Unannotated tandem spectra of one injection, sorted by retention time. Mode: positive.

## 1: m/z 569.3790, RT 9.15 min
**strong (>33%)** 158.9622, 226.9530
**medium (8-33%)** 90.9748, 104.1088, 169.0366, 200.9517, 227.9625, 243.2062, 246.1480, 281.1480, 291.2583, 294.9414, 299.1776, 315.1930, 316.1978, 320.8685, 325.1392, 353.1712, 356.2597, 365.8763, 383.3747, 430.2969, 433.3282, 436.3287, 443.3448, 447.2841, 460.3973, 473.3491, 507.1957, 508.4066, 514.9747, 532.8812, 539.0181, 552.5382, 566.4815, 567.2824

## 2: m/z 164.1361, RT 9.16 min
**strong (>33%)** 134.0958, 135.1040
**medium (8-33%)** 104.0479, 120.0801, 121.0880, 122.0623, 132.0794, 136.1057, 144.0756, 146.0988, 147.0988, 148.1083, 149.1179
**weak (<8%)** 92.0504, 106.0606, 117.0684, 120.9589, 132.1023

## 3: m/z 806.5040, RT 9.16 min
**strong (>33%)** 184.0710, 226.9469, 413.2612, 438.5045, 439.4989
**medium (8-33%)** 123.1178, 185.0668, 231.0982, 262.2588, 318.1791, 333.1255, 352.2667, 362.9207, 393.2935, 430.9287, 433.3238, 434.2933, 437.3561, 447.8820, 451.3297, 468.3742, 469.3308, 472.9119, 514.8708, 524.3521, 566.9079, 595.3604, 600.5042, 635.8853, 678.4232, 687.4102, 698.8059, 702.8521, 737.5084, 790.5806, 804.5271

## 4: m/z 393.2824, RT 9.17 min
**strong (>33%)** 149.0232, 281.1706
**medium (8-33%)** 120.9854, 150.0239, 158.1042, 173.9941, 226.9695, 261.1710, 269.7930, 281.1052, 327.2245, 335.1816, 349.2036
**weak (<8%)** 148.9514

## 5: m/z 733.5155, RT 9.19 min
**strong (>33%)** 226.9509, 393.2977, 394.3031
**medium (8-33%)** 158.9651, 184.0736, 200.1080, 200.9541, 228.9496, 234.1249, 261.1099, 267.1192, 273.1771, 277.1850, 294.2179, 294.9337, 301.2230, 305.2221, 324.1850, 336.9283, 341.1286, 345.1691, 348.1185, 361.1453, 365.1578, 367.2296, 413.2733, 428.1372, 462.8697, 466.2326, 547.4426, 580.9642, 636.7902, 662.4452, 690.3981, 717.3472, 731.5235

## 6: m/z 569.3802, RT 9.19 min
**strong (>33%)** 158.9615, 198.0862, 201.1341, 208.1086, 226.9509, 261.1035, 359.9436, 393.2186, 413.2468, 501.3565, 537.3570, 567.4161
**medium (8-33%)** 122.0560, 172.1144, 188.1173, 200.9480, 227.9570, 283.2146, 287.2345, 315.1517, 316.1913, 323.1834, 336.2938, 361.2701, 393.2994, 411.2950, 414.2750, 417.1479, 446.2670, 503.3539, 538.3863, 550.3894, 560.0637, 564.8638, 566.3879, 567.3593

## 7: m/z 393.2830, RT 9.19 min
**strong (>33%)** 149.0229
**medium (8-33%)** 150.0267, 167.0362
**weak (<8%)** 121.0302, 281.1723

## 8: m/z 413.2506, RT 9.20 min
**strong (>33%)** 171.0055, 189.0142, 301.1382
**medium (8-33%)** 95.0844, 140.9636, 153.1239, 157.0322, 162.9450, 190.0210, 227.1464, 283.2414, 302.1380, 302.2843, 304.1765, 341.2719, 353.1494, 390.3469, 397.2502, 411.4040
**weak (<8%)** 150.1263, 190.1097, 191.9637

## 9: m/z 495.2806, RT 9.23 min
**strong (>33%)** 158.9625, 226.9450
**medium (8-33%)** 90.9768, 109.0664, 284.8645, 301.1397, 358.1445, 360.0414, 360.3285, 369.1195, 381.7946, 382.3041, 391.2041, 431.4126, 435.2198, 451.3470, 455.3471, 456.3595, 457.3793, 457.5027, 477.3327, 492.8357, 493.2202

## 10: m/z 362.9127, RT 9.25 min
**strong (>33%)** 158.9626, 226.9527
**medium (8-33%)** 159.1964, 159.9657, 219.0901, 228.9551, 261.1447, 296.1182, 337.0781, 347.2234, 361.1898, 361.2433, 361.2768

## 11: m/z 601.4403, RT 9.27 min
**strong (>33%)** 104.1086, 129.1113, 131.0839, 138.0882, 158.0633, 184.0715, 191.1009, 194.1143, 200.9529, 201.9556, 208.0706, 242.9236, 249.1889, 264.9241, 299.0636, 322.1135, 352.8978, 425.3607, 428.8320, 430.8332, 484.8791, 487.3846, 503.3657, 505.8826, 512.2769, 513.4216, 525.2359, 535.4517, 540.4091, 541.3486, 559.4121, 560.3256, 597.6149, 599.3981, 599.4553, 599.4943

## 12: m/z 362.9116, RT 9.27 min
**strong (>33%)** 90.9728, 150.1313, 158.9631, 158.9879, 226.9470, 291.1221, 336.0775, 359.2556, 361.2576
**medium (8-33%)** 344.6616, 358.1588

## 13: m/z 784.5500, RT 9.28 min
**strong (>33%)** 184.0724, 393.2934, 413.2644
**medium (8-33%)** 158.1634, 226.9491, 243.9482, 294.9308, 301.1287, 309.9891, 310.9324, 362.2721, 368.2245, 375.9309, 378.9154, 379.9131, 410.1966, 414.2697, 418.3424, 421.8995, 430.9044, 446.9258, 447.8967, 472.8940, 479.3600, 522.2800, 579.3182, 587.4611, 591.5151, 647.4744, 651.8723, 657.4226, 719.4786, 725.5020, 766.5713, 767.5732, 781.4316

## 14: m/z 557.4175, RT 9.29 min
**strong (>33%)** 158.9612, 223.1474, 226.9494
**medium (8-33%)** 90.9729, 151.1304, 186.0970, 200.9474, 209.0826, 216.9128, 217.0711, 280.0778, 288.9194, 302.1245, 315.1546, 341.1573, 419.1126, 421.3319, 486.3312, 501.4525, 511.3769, 512.3224, 527.3138, 529.6059, 554.7390, 555.3204, 555.3578, 555.4329, 555.8786

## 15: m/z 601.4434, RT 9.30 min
**strong (>33%)** 143.0860, 151.8138, 200.9503, 216.9187, 226.9470, 231.9218, 243.9299, 262.9134, 291.2582, 331.1958, 339.1458, 369.2032, 382.8643, 460.2563, 467.3342, 473.3100, 515.2682, 531.4395, 539.3553, 598.8666, 599.4428
**medium (8-33%)** 158.9605, 233.0689, 263.9114, 277.0982, 313.2778, 317.1362, 343.2262, 344.1597, 363.9145, 390.3382, 417.2161, 435.3190, 443.3782, 487.7059, 505.3433

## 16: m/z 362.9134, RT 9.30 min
**strong (>33%)** 158.9641, 226.9473, 361.2456
**medium (8-33%)** 204.0343, 260.9743, 301.1291, 304.1932, 317.0901, 323.2149
**weak (<8%)** 163.0869

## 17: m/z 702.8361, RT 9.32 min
**strong (>33%)** 226.9507
**medium (8-33%)** 158.9634, 195.0065, 225.1299, 227.9502, 252.9713, 262.2567, 294.9429, 327.1461, 350.2243, 362.9263, 395.0568, 419.8156, 430.2989, 450.3218, 494.4161, 495.3547, 518.8638, 541.3934, 545.3785, 635.4216
**weak (<8%)** 174.9593, 201.9653, 299.2754, 336.9244, 392.3098, 393.2630, 428.8469, 430.9075, 431.9362, 439.3456, 495.2749, 619.5488, 687.4655, 698.3041, 700.4838

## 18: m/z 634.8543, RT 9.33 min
**strong (>33%)** 158.9639, 226.9510
**medium (8-33%)** 104.9883, 133.0676, 151.0406, 173.0770, 181.0850, 226.9910, 227.9545, 228.9592, 235.1162, 259.1206, 265.1524, 267.1589, 268.1585, 291.2325, 295.9519, 322.1904, 325.2806, 329.2842, 353.1765, 362.9187, 379.2609, 381.2051, 383.2167, 383.3336, 426.8956, 446.2513, 455.3445, 499.3683, 561.3564, 562.2951, 598.8597, 599.4540, 601.4228, 617.4354

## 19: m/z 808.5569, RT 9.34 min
**strong (>33%)** 183.1021, 184.0759, 196.0754, 200.9541, 216.9200, 241.1419, 265.9696, 273.2210, 281.2532, 285.1045, 295.1791, 304.1534, 334.9207, 392.3163, 393.2970, 397.8947, 405.3249, 408.3154, 419.3123, 433.3226, 435.8907, 436.3438, 442.1624, 447.9268, 544.5012, 545.4955, 559.3267, 619.4753, 685.0266, 737.5295, 746.5057, 747.5062, 804.5743, 804.6279, 805.5534, 806.5845

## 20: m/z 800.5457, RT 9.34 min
**strong (>33%)** 184.0732
**medium (8-33%)** 184.1094, 185.0722, 195.1013, 206.0446, 215.1092, 226.9533, 239.1404, 309.0600, 315.1248, 354.0191, 378.9165, 393.2945, 395.2987, 395.3423, 423.2198, 430.9191, 447.2868, 457.8457, 462.2937, 515.3301, 558.4281, 599.8544, 617.4727, 623.5049, 654.4479, 702.4735, 712.5039, 713.4749, 745.5529, 755.4756, 766.5706, 767.5744, 769.9416, 784.6340, 798.5612

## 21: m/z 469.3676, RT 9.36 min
**strong (>33%)** 124.9378, 129.9885, 133.0605, 158.9635, 159.9637, 192.0689, 200.9509, 207.9997, 293.1813, 301.1438, 325.1437, 426.3482, 426.3770, 464.1255, 466.2374, 466.3749, 466.5306, 467.2004, 467.2392, 467.5414
**medium (8-33%)** 200.9735, 461.9800

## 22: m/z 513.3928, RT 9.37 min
**strong (>33%)** 125.0557, 155.0188, 158.9610, 174.9401, 203.0638, 215.1175, 226.9520, 234.1129, 294.1499, 306.0087, 325.1186, 381.2978, 435.3245, 443.3064, 447.3520, 480.3167, 497.2071, 510.4024, 511.3288, 511.3375, 511.4010
**medium (8-33%)** 107.9699, 204.1401, 209.0199, 211.0649, 390.8625, 406.2858, 421.2107, 511.2885

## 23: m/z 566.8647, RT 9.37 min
**strong (>33%)** 158.9643, 226.9523
**medium (8-33%)** 97.0252, 134.0748, 135.1208, 142.0836, 144.0689, 190.9257, 197.0849, 221.1163, 226.9097, 228.9529, 239.0935, 245.1537, 251.1226, 255.1725, 263.1918, 283.2752, 289.1910, 294.9423, 298.9203, 311.1653, 335.9001, 378.1178, 393.3531, 399.2841, 408.2699, 480.3080, 524.3582
**weak (<8%)** 215.0796, 276.2285, 279.2001, 357.2419, 362.9292, 481.3248, 564.4860

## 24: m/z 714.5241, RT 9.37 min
**strong (>33%)** 262.2529, 263.2556, 516.4756, 534.4865
**medium (8-33%)** 98.0334, 121.0964, 122.1045, 147.1162, 200.9537, 226.9564, 233.1091, 233.2238, 245.2282, 250.2543, 262.7473, 272.2602, 273.2617, 280.2685, 282.2444, 312.2546, 331.1208, 368.3112, 369.3202, 386.2335, 504.4756, 517.4840, 518.4900, 519.4919, 533.2870, 533.7513, 535.4883, 644.4774, 696.5404, 697.5497, 712.4371
**weak (<8%)** 310.9254

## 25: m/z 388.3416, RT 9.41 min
**strong (>33%)** 105.0699
**medium (8-33%)** 106.0720, 122.0966, 284.2911
**weak (<8%)** 97.1035, 103.0476, 103.9871, 106.1207, 109.1017, 110.1060, 111.0435, 120.0851, 123.1003, 149.0234, 159.1038, 209.1490, 226.0408, 243.1661, 249.2554, 325.3405, 326.3284, 381.3593, 386.1467

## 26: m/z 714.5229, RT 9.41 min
**strong (>33%)** 262.2554, 263.2568, 377.3126, 516.4799, 517.4762, 519.4924, 534.4827, 535.4901
**medium (8-33%)** 123.0804, 195.0975, 226.9670, 227.9508, 250.2556, 272.2576, 276.9230, 280.2644, 283.2680, 322.2750, 338.3214, 353.9163, 375.9530, 388.3830, 391.3144, 421.2753, 447.3308, 472.9037, 504.4750, 517.5211, 518.4866, 531.3575, 533.7504, 572.8472, 614.8200, 643.4411, 694.4836, 696.5208

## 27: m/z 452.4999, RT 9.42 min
**strong (>33%)** 131.0478, 184.1206, 228.2659, 231.0561, 242.2831, 248.1256, 254.0669, 383.1608, 385.1697, 393.2814, 405.3149, 410.3226, 413.2788, 449.2313, 449.4127, 449.9698, 450.2104
**medium (8-33%)** 192.2421

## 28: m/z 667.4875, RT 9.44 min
**strong (>33%)** 148.0121, 542.4881, 543.4955
**medium (8-33%)** 123.0782, 192.0987, 200.9545, 226.9547, 252.1861, 294.9315, 310.9226, 313.3170, 359.2176, 360.2229, 361.1943, 383.1193, 385.0956, 388.8657, 406.2250, 476.3377, 481.2193, 489.4575, 496.3502, 498.9118, 511.9269, 520.5150, 529.3777, 535.3425, 540.4804, 541.4799, 558.4929, 559.4775, 560.5004, 561.5029, 601.5930, 604.5058, 665.4139

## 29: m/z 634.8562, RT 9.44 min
**strong (>33%)** 226.9506
**medium (8-33%)** 150.1255, 151.1306, 158.9650, 160.9668, 184.0713, 202.0721, 228.9615, 276.9330, 294.9350, 310.9297, 332.2076, 337.1737, 362.8403, 420.3527, 527.4060, 577.3383, 582.4423, 631.9177, 632.4094
**weak (<8%)** 150.1000, 227.9539, 239.9678, 242.9428, 273.1934, 311.1227, 347.2908, 362.9249, 363.2776, 379.2403, 442.3654, 555.2837, 569.1712, 598.3903, 600.4806, 617.5026

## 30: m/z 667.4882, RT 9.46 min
**strong (>33%)** 148.0118, 540.4879, 542.4908, 543.4966, 560.4970, 665.4625
**medium (8-33%)** 105.0306, 149.0141, 150.0218, 158.9631, 194.1393, 200.9501, 226.9507, 259.9431, 268.9332, 277.1808, 295.2180, 341.3004, 387.1113, 393.2805, 430.9105, 461.3282, 473.3010, 475.3772, 513.4849, 519.4686, 520.5018, 532.4259, 540.4554, 541.4796, 542.6600, 544.4811, 598.3207, 630.4512, 634.8062, 649.5219

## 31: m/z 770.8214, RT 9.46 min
**strong (>33%)** 226.9500, 362.9275, 430.9125
**medium (8-33%)** 95.0861, 137.1334, 172.0773, 184.0723, 189.1554, 199.1683, 227.1937, 227.9533, 249.1577, 250.0847, 255.2206, 259.1832, 294.9379, 294.9821, 363.1250, 363.9308, 364.9400, 426.2726, 430.3171, 432.9306, 435.3270, 508.3726, 544.4695, 566.8931, 570.5209, 570.5619, 582.4985, 589.5904, 620.4373, 637.2354, 684.4125, 690.5176, 723.4131

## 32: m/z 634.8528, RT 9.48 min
**strong (>33%)** 226.9502
**medium (8-33%)** 131.0860, 151.1324, 158.9607, 193.0838, 194.1277, 228.9665, 230.9191, 235.0931, 253.0707, 263.1224, 273.1461, 288.9186, 294.9427, 295.9462, 305.1719, 339.1449, 362.9176, 371.2108, 375.2187, 407.2467, 456.3226, 465.2682, 493.2536, 495.8648, 502.8737, 512.3615, 534.3875, 551.3162, 567.3801, 575.3291, 576.3441, 600.3745, 632.3853, 632.8908, 632.9278

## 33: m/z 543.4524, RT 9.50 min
**strong (>33%)** 103.0172, 122.0624, 126.0902, 162.9422, 200.9512, 202.9540, 209.0770, 226.9481, 415.3121, 477.3542, 540.8496
**medium (8-33%)** 133.0877, 159.1966, 202.9017, 203.0662, 203.0974, 263.0620, 289.1463, 320.8509, 475.3779, 526.3549, 541.3635, 541.4236

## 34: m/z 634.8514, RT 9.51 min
**strong (>33%)** 226.9507
**medium (8-33%)** 136.1100, 184.0719, 294.9452, 362.9272
**weak (<8%)** 95.0493, 138.0907, 149.0945, 158.9615, 174.0516, 215.0586, 218.1546, 220.1668, 225.0722, 249.1108, 297.2188, 303.1530, 305.2148, 312.0534, 333.2018, 357.2072, 370.3745, 375.1082, 383.2034, 473.3536, 491.3522, 498.8714, 499.3649, 501.3929, 535.2960, 560.4586, 563.8465, 573.4614, 576.3340, 632.4114, 633.3137

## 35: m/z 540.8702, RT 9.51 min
**strong (>33%)** 200.9524
**medium (8-33%)** 129.9882, 135.0002, 145.0999, 147.1206, 155.0283, 158.9631, 199.0787, 201.1169, 201.9475, 221.9778, 226.9511, 230.9229, 242.9426, 260.8813, 264.2674, 265.9491, 268.9434, 287.1531, 287.1902, 291.1871, 295.1159, 306.2483, 325.1214, 336.9250, 338.9409, 367.0422, 405.1183, 481.3979, 485.3884, 498.3203, 525.2277, 537.1994, 537.6176, 538.3742, 538.6442

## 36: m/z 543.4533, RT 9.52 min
**strong (>33%)** 200.9532, 541.3848
**medium (8-33%)** 107.9697, 109.0664, 128.9602, 144.9898, 185.0860, 187.0051, 189.0847, 201.9505, 226.9633, 235.1307, 237.1461, 268.9404, 271.9776, 284.0792, 287.1161, 291.1873, 294.8708, 310.9227, 320.1706, 339.0437, 377.3049, 413.3477, 426.6517, 457.3327, 477.3329, 477.3677, 483.4440, 487.2892, 497.3749, 511.3732, 513.8605, 523.0229, 541.3223, 541.4380

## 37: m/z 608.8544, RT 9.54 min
**strong (>33%)** 158.9681, 200.9492, 336.9247
**medium (8-33%)** 121.0663, 187.1031, 190.1425, 197.9741, 226.9488, 227.9538, 228.9555, 234.0821, 263.1203, 265.1418, 270.9808, 280.8849, 285.1402, 320.8440, 323.0186, 335.2798, 362.9211, 363.2776, 379.9305, 401.3102, 453.5230, 469.7239, 471.3255, 481.3765, 518.3953, 541.4009, 543.4768, 545.4929, 547.4190, 565.3697, 589.4516, 606.3453, 606.4277

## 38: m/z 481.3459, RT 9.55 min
**strong (>33%)** 130.1581, 144.0992, 158.9627, 179.1075, 184.0687, 197.1175, 198.1218, 226.0760, 226.9446, 259.0388, 262.8935, 269.0766, 290.1786, 306.9933, 341.3074, 342.2861, 417.3333, 421.3271, 425.8408, 441.2971, 442.3932, 461.2850, 465.0284, 478.5330, 478.9153, 479.2377, 479.5387, 479.7693
**medium (8-33%)** 281.0941, 287.2232, 423.2206, 478.7629

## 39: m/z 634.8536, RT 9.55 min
**strong (>33%)** 226.9508
**medium (8-33%)** 147.0768, 150.1287, 158.9656, 169.0984, 185.0772, 203.0543, 213.1333, 218.9278, 226.9925, 227.9636, 255.1744, 281.1808, 294.9370, 309.1450, 339.2918, 355.1892, 359.2177, 362.9243, 363.9308, 387.0769, 389.3080, 417.1015, 545.4400, 613.3879, 631.4404, 632.4710
**weak (<8%)** 159.9673, 200.9584, 228.9547, 277.2170, 363.1967, 430.9155, 491.4215, 522.4979, 632.4316

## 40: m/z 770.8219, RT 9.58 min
**strong (>33%)** 158.9647, 226.9495, 362.9249, 430.9164
**medium (8-33%)** 129.9856, 146.9803, 174.9424, 192.0788, 221.1123, 227.9591, 250.0786, 259.9236, 265.9875, 276.2371, 281.1375, 292.2674, 294.9390, 295.1391, 295.9469, 300.0210, 339.1599, 364.9321, 377.2944, 401.2252, 413.2573, 431.3122, 474.2882, 520.4847, 540.8992, 588.4548, 626.2950, 682.4504, 702.5290, 710.5048, 739.3759, 750.6021

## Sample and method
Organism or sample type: Acropora yongei
Acquired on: maXis
This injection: method: C18 UPLC, positive ESI, maXis Q-TOF; material: coral tissue extract; extract: 70% methanol
Project: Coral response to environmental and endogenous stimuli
